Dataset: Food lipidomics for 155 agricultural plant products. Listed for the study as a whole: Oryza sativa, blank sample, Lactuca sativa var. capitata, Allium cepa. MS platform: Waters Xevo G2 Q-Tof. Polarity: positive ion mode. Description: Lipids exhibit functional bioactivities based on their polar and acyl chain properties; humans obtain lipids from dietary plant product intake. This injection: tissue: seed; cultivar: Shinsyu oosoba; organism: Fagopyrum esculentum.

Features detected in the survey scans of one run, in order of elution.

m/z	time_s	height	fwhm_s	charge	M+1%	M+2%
223.1325	826	8.7e2	3	-	-	-
237.1824	826	6.7e2	4	-	-	-
151.0970	827	9.7e2	2	-	-	-
253.1451	827	9.5e2	6	-	-	-
199.0948	827	7.4e2	3	-	-	-
157.1243	827	7.0e2	2	-	-	-
257.1387	827	6.4e2	2	-	-	-
167.1078	827	1.3e3	13	-	-	-
129.1030	827	1.1e3	2	-	-	-
239.1278	827	9.1e2	12	-	-	-
260.1455	827	1.0e3	5	-	-	-
262.1655	827	8.6e2	3	-	-	-
139.0541	827	6.4e2	2	-	-	-
213.1481	828	1.1e3	3	-	-	-
251.1852	828	9.0e2	8	-	-	-
111.0833	828	8.7e2	3	-	-	-
274.1617	828	8.7e2	2	-	-	-
279.1572	828	6.5e2	2	-	-	-
255.1608	828	1.0e3	2	-	-	-
171.1002	828	8.9e2	3	-	-	-
209.1152	828	8.3e2	2	-	-	-
217.1041	828	6.4e2	2	-	-	-
243.1205	828	6.3e2	3	-	-	-
244.1549	829	1.2e3	8	-	-	-
183.1380	829	9.3e2	2	-	-	-
253.1424	829	9.3e2	3	-	-	-
211.1013	829	8.5e2	3	-	-	-
237.1529	829	7.2e2	3	-	-	-
295.1816	829	6.3e2	1	-	-	-
213.1127	829	1.5e3	19	-	-	-
251.1272	829	7.9e2	2	-	-	-
190.9571	829	1.6e3	3	-	-	-
274.1660	829	8.9e2	6	-	-	-
267.1543	829	8.0e2	1	-	-	-
213.1518	829	7.6e2	4	-	-	-
181.1230	829	6.5e2	6	-	-	-
123.1141	829	6.9e2	2	-	-	-
293.1723	829	6.0e2	2	-	-	-
246.1710	830	9.0e2	5	-	-	-
139.0545	830	8.3e2	3	-	-	-
